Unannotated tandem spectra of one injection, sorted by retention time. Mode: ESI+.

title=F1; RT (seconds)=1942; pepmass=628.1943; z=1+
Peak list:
611.585 = 9
610.616 = 14
609.678 = 7
565.592 = 8
547.438 = 6
505.124 = 17
489.070 = 14
371.154 = 6
342.306 = 25
341.276 = 100
$$$$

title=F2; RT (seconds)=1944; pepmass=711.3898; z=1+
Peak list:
694.469 = 14
693.346 = 36
666.764 = 16
653.481 = 100
623.011 = 8
613.568 = 16
505.406 = 9
445.359 = 7
418.037 = 7
328.019 = 8
$$$$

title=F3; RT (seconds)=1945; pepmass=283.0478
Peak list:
267.031 = 34
266.111 = 10
265.191 = 100
247.191 = 19
237.184 = 6
227.218 = 9
225.113 = 4
223.118 = 9
151.142 = 4
123.115 = 4
$$$$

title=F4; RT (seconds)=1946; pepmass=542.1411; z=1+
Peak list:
525.406 = 100
524.569 = 68
523.839 = 28
507.467 = 48
497.323 = 35
495.412 = 24
482.130 = 11
479.248 = 50
461.340 = 12
437.366 = 10
$$$$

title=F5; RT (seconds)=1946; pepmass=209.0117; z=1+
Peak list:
209.013 = 100
192.981 = 32
191.180 = 36
191.144 = 58
191.109 = 51
167.107 = 36
163.112 = 47
151.112 = 35
151.076 = 36
109.101 = 40
$$$$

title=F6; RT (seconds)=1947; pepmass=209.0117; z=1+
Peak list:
193.036 = 86
191.106 = 100
181.082 = 16
167.096 = 20
165.188 = 9
163.069 = 11
151.078 = 7
149.109 = 24
137.136 = 8
133.113 = 6
$$$$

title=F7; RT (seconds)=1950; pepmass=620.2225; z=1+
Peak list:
603.511 = 100
602.554 = 78
601.651 = 38
585.489 = 17
575.462 = 16
564.232 = 16
560.258 = 30
559.420 = 16
555.321 = 20
539.424 = 19
$$$$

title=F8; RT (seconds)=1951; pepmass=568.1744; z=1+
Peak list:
551.472 = 8
550.324 = 18
524.145 = 10
523.230 = 100
522.202 = 22
511.676 = 8
505.439 = 18
481.259 = 14
300.771 = 10
298.984 = 22
$$$$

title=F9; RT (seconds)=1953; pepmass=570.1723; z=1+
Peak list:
553.475 = 60
552.351 = 96
526.019 = 15
525.302 = 71
524.606 = 66
507.401 = 100
489.378 = 26
483.400 = 20
465.282 = 30
385.420 = 17
$$$$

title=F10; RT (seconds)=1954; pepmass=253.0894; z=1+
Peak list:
235.168 = 100
217.191 = 13
210.997 = 58
207.210 = 9
197.049 = 10
195.072 = 58
192.992 = 12
179.223 = 5
135.072 = 4
125.086 = 4
$$$$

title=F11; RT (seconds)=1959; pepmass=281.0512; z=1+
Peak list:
265.052 = 7
264.137 = 17
263.197 = 100
239.285 = 10
237.085 = 7
235.134 = 14
207.198 = 7
193.169 = 8
177.161 = 6
165.147 = 7
$$$$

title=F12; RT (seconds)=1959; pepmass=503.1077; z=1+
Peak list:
415.037 = 39
359.029 = 21
344.977 = 45
341.017 = 11
326.966 = 12
299.062 = 89
281.051 = 73
221.084 = 19
167.055 = 23
149.045 = 100
$$$$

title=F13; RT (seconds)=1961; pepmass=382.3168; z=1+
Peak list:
365.294 = 9
364.314 = 17
346.264 = 4
337.148 = 30
322.282 = 4
319.176 = 3
175.075 = 48
103.039 = 100
$$$$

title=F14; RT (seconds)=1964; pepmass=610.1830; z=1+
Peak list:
418.995 = 6
415.037 = 10
400.984 = 11
355.070 = 100
299.062 = 21
285.010 = 32
281.051 = 16
239.095 = 15
221.084 = 30
149.045 = 15
$$$$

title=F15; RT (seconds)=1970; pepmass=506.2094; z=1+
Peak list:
489.940 = 73
488.384 = 44
487.459 = 25
461.293 = 100
443.190 = 18
419.280 = 27
371.168 = 79
283.078 = 17
282.133 = 26
155.083 = 24
$$$$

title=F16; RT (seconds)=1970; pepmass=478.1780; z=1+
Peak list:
467.066 = 55
430.653 = 56
377.197 = 56
242.254 = 53
123.081 = 100
109.102 = 88
106.853 = 54
101.059 = 55
100.113 = 78
97.065 = 77
$$$$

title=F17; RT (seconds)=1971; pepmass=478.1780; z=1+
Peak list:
461.340 = 8
460.389 = 51
442.190 = 7
433.366 = 100
432.362 = 10
415.297 = 22
404.254 = 9
397.086 = 10
371.052 = 45
127.051 = 7
$$$$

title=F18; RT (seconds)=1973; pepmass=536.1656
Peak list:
415.037 = 59
359.029 = 15
344.977 = 14
341.018 = 11
299.062 = 100
281.052 = 78
223.064 = 11
221.084 = 11
167.056 = 9
149.045 = 47
$$$$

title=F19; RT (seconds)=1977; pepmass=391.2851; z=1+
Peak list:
373.232 = 6
279.091 = 100
261.088 = 25
233.077 = 4
166.919 = 24
148.931 = 99
113.017 = 33
71.099 = 14
$$$$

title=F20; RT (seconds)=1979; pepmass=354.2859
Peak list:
337.175 = 44
336.274 = 8
309.203 = 6
266.959 = 21
175.019 = 75
103.027 = 100
$$$$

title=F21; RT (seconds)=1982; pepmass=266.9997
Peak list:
250.309 = 6
249.183 = 100
231.259 = 18
225.127 = 8
211.051 = 34
210.259 = 4
209.058 = 11
207.228 = 18
169.088 = 20
155.056 = 11
$$$$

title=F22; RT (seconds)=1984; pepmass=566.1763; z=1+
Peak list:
548.409 = 34
547.390 = 12
522.459 = 7
521.142 = 100
503.268 = 18
372.078 = 16
299.097 = 20
297.099 = 15
281.070 = 18
223.107 = 16
$$$$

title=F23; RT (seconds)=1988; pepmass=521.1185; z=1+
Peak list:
504.567 = 21
503.414 = 100
502.464 = 26
476.397 = 18
475.514 = 22
461.393 = 14
299.078 = 27
297.175 = 24
281.032 = 91
223.122 = 36
$$$$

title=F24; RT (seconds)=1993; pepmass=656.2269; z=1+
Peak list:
638.506 = 18
593.155 = 41
450.162 = 14
449.239 = 16
448.232 = 19
445.083 = 38
431.073 = 8
371.124 = 100
355.078 = 38
222.991 = 24
$$$$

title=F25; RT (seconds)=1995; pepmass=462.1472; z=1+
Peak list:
445.150 = 100
444.460 = 16
443.427 = 3
417.312 = 19
399.279 = 8
$$$$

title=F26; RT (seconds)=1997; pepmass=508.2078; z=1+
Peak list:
492.068 = 17
491.367 = 17
490.402 = 56
489.418 = 22
463.213 = 100
450.423 = 20
448.409 = 11
445.235 = 79
421.357 = 28
307.151 = 35
$$$$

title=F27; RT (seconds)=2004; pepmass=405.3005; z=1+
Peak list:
387.347 = 46
342.072 = 19
289.130 = 78
275.075 = 31
261.064 = 33
247.099 = 100
148.983 = 49
141.177 = 37
127.086 = 19
99.102 = 34
$$$$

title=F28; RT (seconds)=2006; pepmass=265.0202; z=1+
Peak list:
247.075 = 100
229.151 = 10
223.030 = 13
206.904 = 10
205.173 = 9
177.065 = 8
165.030 = 7
151.060 = 5
149.036 = 10
123.161 = 6
$$$$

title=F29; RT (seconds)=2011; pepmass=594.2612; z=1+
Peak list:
577.274 = 3
576.252 = 7
549.443 = 4
489.693 = 4
489.002 = 95
487.094 = 4
430.056 = 3
429.054 = 100
356.998 = 11
$$$$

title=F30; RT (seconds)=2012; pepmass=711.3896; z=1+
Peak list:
694.413 = 17
693.503 = 100
666.554 = 34
653.361 = 81
651.648 = 24
635.271 = 16
613.585 = 45
581.481 = 21
526.586 = 15
199.052 = 28
$$$$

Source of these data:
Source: Mus musculus
MS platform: LTQ Orbitrap Velos Pro
Preparation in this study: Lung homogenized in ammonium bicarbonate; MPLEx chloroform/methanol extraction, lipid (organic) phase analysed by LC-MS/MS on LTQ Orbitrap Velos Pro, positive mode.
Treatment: mock inoculation (PBS)
Material: lung
Time: 7 days
Method: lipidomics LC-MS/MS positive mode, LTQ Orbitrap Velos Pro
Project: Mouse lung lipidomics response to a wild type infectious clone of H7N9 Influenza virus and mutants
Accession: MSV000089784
